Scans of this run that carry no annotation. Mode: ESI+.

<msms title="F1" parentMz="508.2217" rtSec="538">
<MZ>122.0203 369.3223 421.3363 427.4043 445.3091 463.1488 472.9151 489.4303 490.3955 491.3774</MZ>
<intensity>28 3 10 2 7 100 2 6 12 2</intensity>
</msms>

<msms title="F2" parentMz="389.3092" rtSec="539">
<MZ>85.0502 145.0464 312.1738 329.2099 330.2304 331.1995 332.1152 333.0993 344.0227 389.3083</MZ>
<intensity>3 2 5 3 6 4 34 100 3 14</intensity>
</msms>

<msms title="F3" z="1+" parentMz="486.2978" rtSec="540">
<MZ>100.1121 331.1302 387.1930</MZ>
<intensity>100 13 8</intensity>
</msms>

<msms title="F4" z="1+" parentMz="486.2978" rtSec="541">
<MZ>100.0673 387.1831 405.4136 423.2742 441.4396 468.3399 469.3902</MZ>
<intensity>11 100 2 10 11 5 4</intensity>
</msms>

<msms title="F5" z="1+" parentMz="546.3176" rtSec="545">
<MZ>142.1275 160.0831 361.1321 361.8582 441.1969 483.3269 501.1815 528.3345 529.4697 537.9510</MZ>
<intensity>29 67 9 3 3 13 13 100 4 3</intensity>
</msms>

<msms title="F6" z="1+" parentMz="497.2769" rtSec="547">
<MZ>111.1074 369.2816 371.3263 440.2796 441.1988 442.1769 451.5099 452.4956 479.2361 480.4716</MZ>
<intensity>52 7 19 26 100 14 13 21 37 13</intensity>
</msms>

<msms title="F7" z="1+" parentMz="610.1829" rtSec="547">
<MZ>149.0446 221.0839 239.0945 281.0510 285.0094 299.0617 355.0695 400.9844 415.0364 418.9944</MZ>
<intensity>16 26 12 15 29 19 100 11 9 6</intensity>
</msms>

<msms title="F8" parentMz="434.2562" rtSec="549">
<MZ>98.9842 100.1122 210.9505 331.1302 332.1339 333.1358 388.1967 389.1987</MZ>
<intensity>19 3 4 9 47 98 18 100</intensity>
</msms>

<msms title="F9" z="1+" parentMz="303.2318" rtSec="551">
<MZ>187.2255 189.1687 201.0631 215.1525 233.1357 243.2063 257.1638 267.1743 285.1791 286.1534</MZ>
<intensity>5 6 9 5 5 8 16 36 100 6</intensity>
</msms>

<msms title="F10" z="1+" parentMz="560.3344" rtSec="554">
<MZ>174.1344 299.1684 323.1648 461.1703 497.2271 500.4570 502.5162 515.2073 542.3105 543.4425</MZ>
<intensity>20 12 9 10 41 15 18 51 100 25</intensity>
</msms>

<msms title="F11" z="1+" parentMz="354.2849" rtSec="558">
<MZ>103.0613 175.0663 309.2660 336.2559 337.2090</MZ>
<intensity>100 66 6 9 34</intensity>
</msms>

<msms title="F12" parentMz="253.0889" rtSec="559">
<MZ>137.1034 141.1605 169.1848 175.1113 193.1754 194.9990 197.0547 211.0010 217.2142 235.2426</MZ>
<intensity>5 7 5 5 6 31 7 33 29 100</intensity>
</msms>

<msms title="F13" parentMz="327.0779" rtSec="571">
<MZ>105.0003 174.8580 205.0825 250.9099 253.2111 267.1039 281.2328 291.1968 309.1438 327.0803</MZ>
<intensity>25 12 4 100 4 7 5 8 26 7</intensity>
</msms>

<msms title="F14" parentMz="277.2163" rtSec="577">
<MZ>135.0956 149.0936 165.0556 179.1776 203.0328 217.2165 221.1381 231.1867 241.2196 259.1498</MZ>
<intensity>21 33 29 39 70 24 61 42 66 100</intensity>
</msms>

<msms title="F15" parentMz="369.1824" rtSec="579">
<MZ>123.1174 149.0450 189.9940 257.0565 309.2029 310.2098 313.1194 327.0779 346.0242 369.1871</MZ>
<intensity>4 6 4 11 6 5 100 77 4 20</intensity>
</msms>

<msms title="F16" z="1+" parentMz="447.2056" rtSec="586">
<MZ>99.0754 141.0721 289.0517 307.1593 311.2716 335.1665 353.1900 391.1819 429.3009 431.0287</MZ>
<intensity>5 22 32 15 8 3 65 100 7 34</intensity>
</msms>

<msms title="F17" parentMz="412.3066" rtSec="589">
<MZ>103.1206 191.0944 209.1267 233.2542 335.3009 349.2911 353.2384 367.2487 394.2336 395.3262</MZ>
<intensity>16 38 14 14 14 29 26 100 33 30</intensity>
</msms>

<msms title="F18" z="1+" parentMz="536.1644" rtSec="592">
<MZ>149.0447 167.0552 221.0840 223.0632 281.0509 299.0615 341.0173 344.9760 359.0281 415.0362</MZ>
<intensity>59 12 12 11 79 100 9 26 13 39</intensity>
</msms>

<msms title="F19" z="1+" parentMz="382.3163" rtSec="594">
<MZ>103.0447 175.0455 212.0328 319.2292 337.0644 346.0494 347.3408 364.2240 365.2338</MZ>
<intensity>100 45 2 7 31 3 2 23 16</intensity>
</msms>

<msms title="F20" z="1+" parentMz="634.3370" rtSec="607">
<MZ>141.1145 506.1680 520.2152 521.0114 532.3351 551.2852 565.3426 566.3204 615.9212 617.2797</MZ>
<intensity>7 29 47 9 6 23 100 9 6 37</intensity>
</msms>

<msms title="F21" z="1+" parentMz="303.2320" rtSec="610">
<MZ>161.1315 183.0822 201.1320 233.1200 243.2751 247.1165 257.1962 267.2384 285.1903 286.2034</MZ>
<intensity>4 6 15 7 6 5 9 34 100 4</intensity>
</msms>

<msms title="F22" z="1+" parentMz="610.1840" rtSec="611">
<MZ>149.0449 221.0842 239.0947 281.0513 285.0097 299.0619 355.0697 400.9840 415.0361 418.9958</MZ>
<intensity>16 27 13 16 28 19 100 11 10 6</intensity>
</msms>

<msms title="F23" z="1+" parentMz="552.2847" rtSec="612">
<MZ>331.1302 377.0914 387.1930 395.1014 433.1535 451.1638</MZ>
<intensity>6 3 19 24 13 100</intensity>
</msms>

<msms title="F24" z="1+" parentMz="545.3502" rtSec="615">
<MZ>223.1541 463.0236 468.9693 482.4543 485.0121 489.2280 513.9401 527.2459 528.1641 536.7086</MZ>
<intensity>31 30 27 67 29 73 35 100 49 29</intensity>
</msms>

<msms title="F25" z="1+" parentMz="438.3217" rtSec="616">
<MZ>123.0972 202.1961 217.1489 375.2508 379.2581 380.1960 393.1580 397.1152 420.2249 421.2359</MZ>
<intensity>12 27 35 23 23 13 100 12 98 31</intensity>
</msms>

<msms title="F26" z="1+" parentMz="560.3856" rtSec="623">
<MZ>184.1106 403.2696 439.2898 461.1895 497.2893 500.2949 515.2307 542.4276 543.3384 551.6962</MZ>
<intensity>21 17 19 55 67 17 100 83 56 26</intensity>
</msms>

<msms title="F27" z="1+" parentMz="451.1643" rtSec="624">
<MZ>241.1948 331.2170 335.2689 377.1878 387.1832 395.1281 396.4458 406.1361 433.2962 434.2181</MZ>
<intensity>3 4 2 3 61 100 3 5 68 6</intensity>
</msms>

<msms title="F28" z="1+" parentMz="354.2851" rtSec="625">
<MZ>103.0559 175.0079 255.1263 291.3126 299.1830 309.2595 319.2468 336.2717 337.2257</MZ>
<intensity>100 84 3 2 3 8 2 11 40</intensity>
</msms>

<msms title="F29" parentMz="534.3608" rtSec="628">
<MZ>432.2705 433.2830 461.3180 488.3512 489.3609</MZ>
<intensity>7 18 2 19 100</intensity>
</msms>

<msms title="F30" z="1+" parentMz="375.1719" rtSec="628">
<MZ>263.0466 319.1093 375.1720</MZ>
<intensity>61 100 43</intensity>
</msms>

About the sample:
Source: Mus musculus
Acquired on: LTQ Orbitrap Velos Pro
Sample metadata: method: lipidomics LC-MS/MS positive mode, LTQ Orbitrap Velos Pro; material: lung; time: 1 days; treatment: mock inoculation (PBS)
Title: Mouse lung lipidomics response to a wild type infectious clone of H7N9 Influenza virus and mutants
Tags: omics, lipidomics, H7N9
